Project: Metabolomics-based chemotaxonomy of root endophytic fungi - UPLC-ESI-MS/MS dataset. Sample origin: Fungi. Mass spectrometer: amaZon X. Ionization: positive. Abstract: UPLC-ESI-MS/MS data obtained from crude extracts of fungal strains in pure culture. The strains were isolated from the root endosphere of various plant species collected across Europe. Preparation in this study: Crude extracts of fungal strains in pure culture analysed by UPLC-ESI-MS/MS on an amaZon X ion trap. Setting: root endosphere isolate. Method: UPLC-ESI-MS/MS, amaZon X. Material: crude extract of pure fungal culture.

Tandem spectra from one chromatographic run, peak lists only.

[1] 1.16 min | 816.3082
561.926 <100>
562.886 <55>
488.822 <25>
517.873 <20>
518.853 <14>
648.971 <13>
562.084 <9>
489.797 <8>
532.965 <8>
563.863 <7>
648.497 <7>
771.922 <6>
560.966 <6>
773.021 <4>

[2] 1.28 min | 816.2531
561.942 <100>
562.939 <43>
488.820 <24>
517.853 <14>
518.818 <10>
489.869 <9>
532.904 <8>
648.994 <8>
559.980 <7>
771.988 <7>
562.179 <7>
563.940 <6>
560.894 <5>
582.513 <4>

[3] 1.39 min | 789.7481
535.896 <100>
533.858 <50>
449.818 <39>
534.893 <34>
561.886 <26>
532.917 <19>
474.864 <17>
616.782 <16>
536.902 <16>
367.792 <14>
554.365 <12>
450.820 <11>
617.184 <10>
555.689 <10>

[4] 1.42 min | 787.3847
532.915 <100>
533.943 <43>
533.097 <33>
615.310 <27>
615.556 <26>
615.748 <24>
614.979 <13>
616.457 <11>
616.165 <11>
535.039 <8>
617.155 <7>
614.264 <6>
743.058 <6>
743.314 <6>

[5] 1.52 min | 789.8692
535.944 <100>
491.857 <49>
449.816 <42>
533.855 <40>
561.892 <39>
743.952 <36>
649.051 <31>
614.648 <25>
534.917 <24>
537.220 <23>
367.805 <22>
616.683 <21>
517.684 <21>
533.045 <20>

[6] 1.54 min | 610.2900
581.137 <100>
502.937 <93>
585.286 <92>
410.003 <78>
410.235 <55>
504.048 <54>
529.940 <52>
564.742 <52>
580.824 <50>
580.365 <44>
522.689 <37>
436.366 <35>
564.954 <34>
521.584 <33>

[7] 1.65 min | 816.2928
562.871 <100>
561.843 <84>
562.045 <54>
583.727 <50>
489.960 <30>
557.243 <27>
563.809 <26>
517.855 <25>
650.135 <24>
559.891 <22>
367.771 <21>
375.725 <21>
535.973 <21>
771.925 <21>

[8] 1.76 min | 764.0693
535.894 <100>
509.853 <73>
491.876 <49>
434.916 <39>
700.209 <24>
567.960 <20>
510.018 <19>
385.116 <18>
535.614 <16>
453.708 <16>
380.680 <15>
536.745 <14>
348.803 <14>
391.880 <14>

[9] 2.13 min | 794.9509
547.912 <100>
548.864 <25>
530.025 <12>
568.534 <7>
530.879 <7>
568.858 <6>
549.078 <6>
569.130 <6>
567.338 <5>
519.926 <5>
548.170 <5>
545.857 <5>
569.554 <4>
487.795 <4>

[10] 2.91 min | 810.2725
557.901 <100>
528.881 <49>
558.867 <28>
529.900 <15>
644.235 <12>
644.684 <10>
558.162 <10>
644.436 <9>
542.902 <9>
555.921 <9>
610.435 <5>
645.107 <4>
559.904 <4>
610.775 <4>

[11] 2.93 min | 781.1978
528.942 <100>
610.827 <29>
529.936 <26>
611.052 <20>
529.112 <12>
611.272 <11>
611.921 <7>
611.623 <6>

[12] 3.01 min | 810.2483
557.880 <100>
528.866 <38>
558.838 <37>
529.860 <15>
644.374 <11>
559.888 <9>
542.870 <9>
643.734 <6>
643.946 <6>
610.421 <6>
558.373 <5>
610.777 <5>
611.105 <5>
611.830 <4>

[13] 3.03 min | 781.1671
528.926 <100>
529.958 <35>
610.690 <26>
610.949 <19>
611.928 <14>
611.367 <9>
610.146 <6>
529.161 <6>
384.808 <6>
530.863 <5>
456.884 <5>
611.096 <4>
457.834 <4>
484.894 <3>

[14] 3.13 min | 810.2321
557.863 <100>
559.906 <38>
558.854 <32>
528.831 <28>
644.131 <26>
611.561 <10>
528.604 <9>
502.868 <9>
644.599 <8>
529.968 <8>
645.186 <8>
466.678 <8>
542.869 <8>
578.849 <8>

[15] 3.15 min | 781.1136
763.009 <100>
528.925 <98>
625.178 <70>
762.335 <66>
534.928 <61>
590.897 <52>
610.679 <51>
557.834 <43>
551.834 <43>
441.928 <42>
611.282 <40>
761.932 <38>
611.123 <30>
719.803 <28>

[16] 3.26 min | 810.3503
557.898 <100>
654.397 <43>
729.274 <34>
528.965 <33>
529.835 <26>
603.553 <26>
558.857 <20>
772.865 <18>
567.897 <18>
577.553 <17>
556.865 <16>
610.522 <15>
608.835 <14>
776.398 <12>

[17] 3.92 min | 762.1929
525.864 <100>
526.839 <34>
496.903 <30>
527.821 <27>
607.474 <9>
607.079 <9>
497.888 <8>
526.988 <8>
608.572 <6>
526.165 <5>
607.763 <5>
546.829 <4>
548.367 <4>
468.803 <4>

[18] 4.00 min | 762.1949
525.889 <100>
496.864 <35>
526.873 <26>
607.393 <13>
497.872 <13>
607.093 <13>
523.908 <9>
607.765 <9>
526.057 <8>
573.163 <5>
573.551 <4>
527.901 <4>
548.473 <4>
573.775 <4>

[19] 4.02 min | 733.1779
496.923 <100>
497.904 <31>
573.805 <27>
574.071 <14>
573.368 <9>
574.294 <9>
573.042 <6>
574.584 <6>
575.004 <5>
497.131 <5>

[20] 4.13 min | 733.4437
496.913 <100>
498.929 <31>
497.938 <23>
573.903 <14>
573.650 <13>
574.159 <9>
497.085 <8>
573.304 <5>
575.058 <5>
574.776 <5>

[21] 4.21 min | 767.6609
529.936 <100>
527.951 <32>
500.909 <26>
530.881 <23>
501.886 <12>
528.966 <10>
498.956 <5>
611.745 <5>
611.988 <4>
578.585 <4>
530.218 <3>

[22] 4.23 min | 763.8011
525.932 <100>
527.912 <80>
526.901 <36>
496.865 <26>
607.215 <18>
498.865 <15>
528.906 <15>
607.648 <12>
523.908 <12>
524.846 <11>
718.005 <10>
497.925 <9>
720.012 <8>
527.069 <7>

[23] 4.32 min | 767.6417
529.903 <100>
527.968 <49>
528.942 <21>
530.884 <18>
472.879 <11>
530.104 <7>
500.954 <7>
531.976 <4>
470.888 <4>
473.888 <3>

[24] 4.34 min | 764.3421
527.888 <100>
525.912 <30>
529.881 <20>
528.898 <17>
498.872 <16>
526.916 <13>
470.818 <9>
609.685 <5>
496.864 <4>
609.319 <3>
471.928 <3>

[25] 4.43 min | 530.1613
511.840 <100>
472.857 <59>
513.906 <56>
512.847 <41>
328.341 <24>
471.870 <18>
500.819 <18>
495.891 <17>
494.928 <16>
454.757 <16>
501.876 <16>
474.831 <16>
525.153 <16>
473.884 <14>

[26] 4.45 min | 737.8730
500.911 <100>
498.899 <82>
499.879 <48>
502.941 <27>
497.843 <26>
501.908 <24>
496.874 <19>
525.801 <16>
504.880 <14>
527.826 <12>
721.172 <12>
453.743 <12>
578.300 <10>
526.350 <9>

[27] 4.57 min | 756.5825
521.812 <100>
519.809 <34>
522.066 <29>
572.116 <26>
516.886 <25>
740.073 <21>
737.092 <20>
602.931 <20>
522.817 <19>
602.441 <19>
520.786 <19>
521.051 <15>
709.814 <14>
275.866 <13>

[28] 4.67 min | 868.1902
722.335 <100>
723.378 <75>
866.438 <58>
414.133 <24>
724.325 <19>
415.049 <13>
631.002 <10>
722.599 <7>
850.363 <7>
628.071 <7>
848.308 <6>
582.955 <6>
850.127 <6>
507.990 <5>

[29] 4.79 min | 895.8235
749.360 <100>
750.338 <57>
441.108 <38>
751.359 <25>
875.988 <18>
850.439 <16>
406.001 <15>
832.960 <13>
498.936 <12>
639.897 <10>
732.803 <9>
626.619 <8>
659.967 <8>
572.898 <8>

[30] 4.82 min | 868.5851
850.477 <100>
851.463 <37>
723.308 <11>
722.471 <11>
414.137 <9>
852.524 <8>
724.401 <5>
822.106 <4>
850.796 <4>
852.151 <4>
866.315 <3>
397.000 <3>
396.150 <3>
849.834 <3>

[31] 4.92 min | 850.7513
704.367 <100>
364.089 <62>
379.136 <46>
380.115 <44>
705.378 <39>
396.139 <23>
378.057 <19>
365.144 <18>
381.106 <13>
706.310 <10>
706.502 <5>
558.151 <4>
365.277 <4>
832.042 <4>

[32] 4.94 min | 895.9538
421.820 <100>
850.444 <96>
851.472 <66>
420.900 <42>
441.104 <39>
657.201 <38>
828.304 <35>
834.038 <30>
423.741 <29>
848.775 <27>
397.215 <27>
423.105 <26>
497.059 <26>
423.959 <25>

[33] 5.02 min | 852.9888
706.402 <100>
707.388 <76>
398.147 <33>
708.379 <22>
399.124 <11>
706.727 <9>
709.365 <4>
380.214 <3>
400.194 <3>

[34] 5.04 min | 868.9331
706.378 <100>
707.370 <74>
722.377 <73>
398.130 <73>
723.333 <53>
708.398 <26>
399.105 <21>
724.408 <18>
532.890 <13>
850.719 <12>
560.201 <10>
762.867 <7>
706.582 <7>
789.022 <6>

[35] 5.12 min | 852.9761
706.412 <100>
707.408 <76>
398.156 <32>
708.383 <24>
399.173 <10>
706.649 <4>
709.372 <4>

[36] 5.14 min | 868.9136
722.376 <100>
706.380 <97>
723.372 <63>
707.310 <51>
398.061 <27>
399.126 <21>
707.489 <20>
724.293 <19>
850.450 <14>
724.491 <14>
708.306 <13>
849.284 <8>
709.400 <7>
472.962 <7>

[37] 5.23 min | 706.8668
560.234 <100>
398.131 <62>
561.199 <45>
399.118 <20>
561.374 <13>
615.617 <11>
373.710 <10>
258.959 <8>
397.242 <8>
473.928 <8>
562.193 <8>
468.803 <7>
471.139 <7>
472.894 <6>

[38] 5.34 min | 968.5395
494.936 <100>
496.900 <24>
495.869 <10>
496.035 <5>
492.945 <3>

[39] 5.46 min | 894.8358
734.507 <100>
835.375 <60>
877.068 <53>
749.518 <51>
814.834 <45>
670.866 <44>
657.985 <37>
750.272 <37>
864.279 <35>
834.384 <35>
735.246 <33>
835.533 <33>
707.397 <33>
750.558 <33>

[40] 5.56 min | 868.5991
850.355 <100>
706.279 <65>
424.991 <62>
851.323 <58>
837.178 <46>
690.272 <44>
466.897 <42>
850.577 <40>
752.022 <35>
432.939 <34>
774.178 <34>
852.371 <34>
832.647 <33>
851.573 <31>

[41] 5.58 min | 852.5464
706.411 <100>
707.360 <29>
398.167 <21>
708.342 <18>
488.813 <13>
695.071 <13>
616.114 <11>
420.803 <9>
709.953 <9>
768.961 <8>
602.928 <8>
794.022 <7>
503.859 <7>
717.399 <7>

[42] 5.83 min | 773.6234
533.933 <100>
531.921 <42>
534.925 <15>
532.950 <12>
535.078 <6>
490.978 <4>
612.031 <3>

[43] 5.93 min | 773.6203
531.897 <100>
532.897 <78>
755.041 <66>
340.959 <56>
551.928 <56>
704.270 <53>
755.573 <45>
534.213 <41>
534.960 <39>
754.151 <39>
389.778 <39>
677.398 <39>
712.428 <35>
757.267 <35>

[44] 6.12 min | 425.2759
406.895 <100>
363.848 <23>
380.898 <20>
350.845 <16>
381.876 <16>
407.867 <9>
363.982 <7>
362.805 <6>
408.974 <5>
408.095 <5>
192.187 <3>

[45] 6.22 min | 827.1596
424.917 <100>
809.354 <43>
532.899 <40>
807.461 <37>
797.860 <37>
808.432 <36>
425.782 <35>
765.180 <34>
407.899 <33>
641.961 <33>
790.123 <31>
585.053 <29>
810.093 <27>
605.991 <27>

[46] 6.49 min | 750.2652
332.090 <100>
314.087 <63>
333.110 <18>
296.065 <10>
315.099 <7>
268.057 <7>
249.977 <7>
732.231 <6>
250.192 <5>
731.192 <5>
332.800 <4>

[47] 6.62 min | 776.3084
332.060 <100>
314.111 <56>
757.174 <23>
250.091 <20>
347.057 <17>
741.179 <8>
333.146 <8>
332.664 <8>
288.160 <8>
288.803 <7>
260.928 <7>
472.020 <7>
758.004 <6>
268.098 <6>

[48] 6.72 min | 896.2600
467.075 <100>
330.078 <34>
450.851 <30>
434.981 <28>
331.006 <26>
496.892 <25>
332.081 <25>
851.407 <20>
560.056 <19>
877.294 <18>
468.028 <18>
878.929 <18>
879.241 <17>
453.153 <15>

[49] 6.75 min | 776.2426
330.126 <100>
757.297 <48>
758.306 <39>
741.225 <38>
445.959 <35>
723.232 <34>
586.303 <33>
703.217 <31>
602.961 <29>
730.975 <29>
756.873 <26>
329.053 <26>
695.093 <24>
759.474 <23>

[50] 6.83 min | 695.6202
677.316 <100>
659.306 <69>
660.330 <39>
641.329 <39>
642.250 <23>
678.291 <23>
643.304 <9>
678.038 <8>
453.052 <7>
425.163 <7>
679.287 <5>
631.220 <4>
614.303 <4>
563.316 <4>

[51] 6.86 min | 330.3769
284.038 <100>
312.034 <49>
285.178 <24>
267.022 <20>
146.019 <4>

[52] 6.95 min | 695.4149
659.285 <100>
677.378 <46>
676.260 <44>
660.295 <36>
658.318 <36>
641.349 <28>
661.345 <12>
678.316 <11>
634.316 <10>
663.121 <9>
613.251 <9>
496.928 <8>
613.497 <8>
371.150 <8>

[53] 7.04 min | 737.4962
719.330 <100>
701.325 <48>
720.306 <34>
702.310 <27>
683.419 <11>
683.192 <10>
684.357 <8>
429.050 <7>
721.300 <6>
703.422 <5>
425.143 <4>
444.975 <4>
702.510 <4>
701.584 <3>

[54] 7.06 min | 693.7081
657.304 <100>
675.243 <98>
676.351 <52>
674.077 <31>
677.099 <28>
647.306 <27>
454.929 <26>
656.129 <26>
658.355 <22>
418.862 <22>
296.047 <19>
641.324 <19>
677.304 <17>
659.175 <17>

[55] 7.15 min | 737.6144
719.311 <100>
701.326 <62>
720.316 <46>
683.259 <45>
702.334 <35>
500.967 <18>
684.284 <14>
718.266 <14>
721.219 <9>
655.337 <9>
498.974 <7>
700.260 <6>
407.158 <6>
673.295 <6>

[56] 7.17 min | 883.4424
429.029 <100>
452.960 <88>
529.900 <80>
864.010 <69>
865.267 <62>
500.894 <51>
644.836 <41>
644.016 <40>
591.221 <40>
501.087 <40>
645.119 <39>
645.995 <34>
864.222 <31>
847.157 <29>

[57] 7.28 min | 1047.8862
720.107 <100>
663.071 <38>
721.077 <37>
618.905 <30>
575.824 <23>
577.799 <21>
702.119 <13>
330.905 <13>
331.953 <12>
1011.489 <12>
719.050 <11>
482.916 <11>
720.706 <11>
703.086 <10>

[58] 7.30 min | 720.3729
482.873 <100>
481.882 <74>
419.903 <63>
313.897 <62>
287.865 <60>
663.064 <57>
703.142 <56>
702.084 <51>
701.354 <45>
321.110 <45>
394.908 <39>
488.928 <39>
685.401 <35>
701.822 <34>

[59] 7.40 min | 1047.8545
1012.378 <100>
1030.354 <82>
720.891 <67>
601.116 <65>
1011.381 <58>
989.210 <55>
1028.403 <52>
636.116 <48>
721.186 <47>
843.383 <44>
779.064 <43>
1011.794 <42>
1029.424 <42>
987.241 <41>

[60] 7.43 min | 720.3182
701.295 <100>
702.311 <69>
482.982 <45>
700.360 <41>
484.824 <40>
686.143 <36>
498.968 <35>
321.793 <32>
659.526 <32>
481.000 <31>
394.948 <29>
689.928 <28>
659.186 <28>
703.105 <27>

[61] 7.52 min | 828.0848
425.934 <100>
425.029 <56>
357.847 <26>
426.906 <19>
810.332 <17>
809.310 <13>
423.905 <9>
811.477 <8>
811.277 <7>
271.902 <6>
808.441 <5>
513.128 <4>
339.909 <4>
358.919 <3>

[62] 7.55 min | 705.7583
687.291 <100>
686.404 <85>
686.051 <63>
688.468 <61>
689.326 <55>
661.174 <37>
402.147 <35>
570.053 <33>
353.170 <32>
352.711 <27>
422.959 <26>
485.814 <26>
669.472 <24>
688.073 <24>

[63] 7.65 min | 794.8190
776.244 <100>
721.183 <76>
777.220 <63>
393.013 <59>
425.915 <42>
722.182 <33>
733.214 <31>
761.193 <28>
734.235 <23>
778.266 <18>
758.298 <17>
424.992 <16>
775.388 <14>
423.962 <14>

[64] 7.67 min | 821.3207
450.989 <100>
451.949 <19>
392.978 <17>
803.214 <12>
804.241 <9>
802.219 <8>
801.274 <7>
406.996 <6>
390.964 <5>
425.920 <4>
405.926 <4>
776.198 <4>
387.876 <4>
760.235 <4>

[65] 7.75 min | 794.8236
775.413 <100>
777.338 <55>
776.273 <48>
757.415 <29>
739.395 <27>
758.331 <24>
379.073 <19>
397.022 <14>
747.377 <14>
776.475 <14>
393.013 <13>
711.465 <13>
759.354 <12>
721.266 <11>

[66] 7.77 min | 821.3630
803.353 <100>
802.381 <85>
804.277 <60>
450.994 <58>
426.946 <38>
424.884 <30>
452.011 <29>
784.322 <27>
776.249 <25>
584.031 <23>
801.221 <23>
299.858 <23>
447.882 <22>
418.950 <22>

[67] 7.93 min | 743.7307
423.000 <100>
675.185 <26>
423.969 <24>
395.057 <20>
354.995 <16>
512.117 <16>
396.038 <11>
314.119 <10>
219.971 <10>
332.106 <10>
355.930 <6>
513.059 <6>
676.240 <5>
493.937 <4>

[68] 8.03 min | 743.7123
422.989 <100>
423.980 <27>
724.303 <23>
675.234 <17>
332.096 <17>
394.978 <15>
219.952 <11>
330.084 <11>
512.053 <11>
314.123 <10>
598.225 <9>
726.453 <9>
422.205 <8>
676.058 <7>

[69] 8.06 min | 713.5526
393.015 <100>
318.162 <74>
645.185 <46>
393.933 <42>
324.943 <36>
482.034 <33>
365.096 <12>
697.366 <11>
694.292 <10>
366.113 <9>
319.087 <9>
646.189 <8>
696.228 <5>
297.015 <5>

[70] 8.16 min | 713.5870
392.961 <100>
696.393 <92>
695.321 <71>
646.191 <54>
694.281 <52>
324.961 <46>
365.147 <35>
482.148 <30>
265.991 <22>
320.916 <22>
645.043 <21>
511.147 <20>
678.219 <18>
220.867 <18>

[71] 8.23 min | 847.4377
450.923 <100>
714.268 <62>
406.918 <58>
405.942 <50>
715.263 <46>
451.894 <30>
449.902 <28>
758.219 <28>
407.929 <17>
300.927 <16>
388.959 <15>
455.013 <12>
404.938 <12>
432.949 <12>

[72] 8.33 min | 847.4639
450.931 <100>
830.294 <95>
449.898 <94>
405.941 <93>
829.248 <88>
451.922 <70>
406.913 <46>
828.239 <42>
714.338 <38>
827.163 <31>
389.961 <30>
452.916 <28>
715.239 <25>
829.517 <23>

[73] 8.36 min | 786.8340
768.316 <100>
769.286 <48>
750.297 <31>
770.255 <19>
751.276 <14>
752.275 <13>
454.919 <9>
767.294 <8>
768.877 <7>
555.027 <5>
767.532 <4>
405.821 <3>
769.898 <3>
374.012 <3>

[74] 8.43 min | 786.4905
422.993 <100>
768.420 <30>
395.039 <23>
717.246 <22>
750.339 <21>
423.961 <19>
766.338 <16>
554.177 <15>
354.959 <14>
769.342 <14>
751.230 <11>
767.303 <11>
555.188 <7>
396.004 <6>

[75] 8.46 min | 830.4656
434.993 <100>
812.384 <92>
450.930 <78>
405.885 <72>
811.362 <71>
389.875 <69>
787.358 <67>
435.898 <65>
434.064 <63>
451.972 <54>
300.855 <48>
786.363 <44>
406.956 <39>
813.442 <39>

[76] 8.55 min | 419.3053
267.989 <100>
183.974 <69>
268.985 <67>
266.964 <43>
374.998 <34>
196.950 <18>
210.995 <14>
376.019 <10>
269.949 <9>
184.907 <6>
360.919 <6>
211.900 <6>

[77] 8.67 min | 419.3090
183.991 <100>
341.053 <75>
268.055 <57>
267.774 <52>
268.990 <20>
266.967 <19>
183.777 <17>
374.930 <16>
264.802 <10>
210.767 <8>
212.079 <7>
360.917 <4>
375.094 <3>

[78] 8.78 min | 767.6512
518.146 <100>
519.019 <45>
749.339 <22>
436.910 <21>
627.330 <20>
750.278 <18>
731.272 <18>
430.024 <17>
751.309 <17>
750.610 <16>
625.241 <16>
732.982 <15>
732.442 <15>
749.156 <14>

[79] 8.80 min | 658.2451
639.166 <100>
642.266 <86>
640.366 <76>
492.296 <61>
356.960 <61>
641.555 <56>
477.024 <55>
638.468 <54>
574.898 <46>
555.147 <43>
422.928 <43>
391.928 <42>
298.897 <39>
280.022 <33>

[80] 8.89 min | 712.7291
694.398 <100>
695.362 <50>
696.359 <16>

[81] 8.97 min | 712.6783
694.391 <100>
695.341 <49>
696.438 <19>
676.405 <5>
543.306 <5>
592.192 <4>
542.243 <4>
678.303 <3>
650.402 <3>

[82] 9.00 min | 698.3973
680.324 <100>
441.903 <88>
681.292 <63>
451.926 <22>
679.191 <21>
369.045 <17>
423.988 <16>
545.090 <16>
418.929 <15>
634.272 <14>
528.342 <14>
547.065 <14>
606.115 <14>
453.867 <13>

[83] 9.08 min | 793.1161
360.998 <100>
378.995 <45>
773.425 <24>
274.957 <24>
775.380 <21>
318.061 <18>
333.075 <18>
256.966 <17>
774.194 <15>
350.887 <14>
379.955 <13>
246.967 <12>
775.097 <12>
245.017 <12>

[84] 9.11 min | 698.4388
681.197 <100>
617.183 <77>
616.294 <49>
442.934 <41>
680.263 <39>
441.921 <38>
681.565 <38>
477.024 <37>
679.195 <37>
618.310 <34>
430.709 <33>
462.115 <31>
517.961 <31>
402.959 <29>

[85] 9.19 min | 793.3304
776.465 <100>
776.247 <94>
764.903 <62>
774.243 <51>
775.214 <47>
758.429 <42>
748.085 <41>
398.071 <40>
716.319 <38>
755.395 <37>
340.022 <34>
762.201 <33>
749.450 <31>
450.947 <31>

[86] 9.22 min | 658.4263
413.971 <100>
378.975 <79>
642.421 <33>
414.924 <28>
600.210 <27>
640.098 <27>
332.998 <25>
321.976 <24>
598.209 <24>
616.462 <23>
242.939 <22>
294.054 <22>
245.932 <21>
641.468 <21>

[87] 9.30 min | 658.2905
421.128 <100>
422.047 <81>
622.194 <79>
641.321 <72>
378.907 <72>
642.390 <72>
515.179 <62>
640.275 <56>
639.376 <53>
340.959 <49>
459.053 <47>
349.960 <45>
427.965 <42>
640.546 <41>

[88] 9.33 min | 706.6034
208.891 <100>
416.889 <73>
688.210 <51>
690.257 <45>
623.080 <39>
689.290 <29>
662.311 <25>
625.236 <22>
661.232 <21>
691.313 <21>
669.259 <21>
624.343 <21>
370.373 <20>
687.484 <19>

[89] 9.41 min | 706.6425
688.133 <100>
672.304 <95>
691.258 <93>
688.419 <86>
510.166 <84>
416.730 <79>
687.308 <69>
208.946 <63>
588.204 <50>
623.016 <48>
699.179 <36>
494.272 <36>
411.916 <36>
209.878 <33>

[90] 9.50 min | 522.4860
183.931 <100>
504.202 <69>
505.125 <12>
505.262 <7>
506.172 <5>
184.908 <3>

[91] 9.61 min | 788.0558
768.317 <100>
770.338 <53>
769.282 <49>
752.346 <18>
771.221 <12>
753.269 <11>
466.048 <4>
709.384 <4>
512.975 <4>
771.451 <4>
512.152 <3>
708.387 <3>
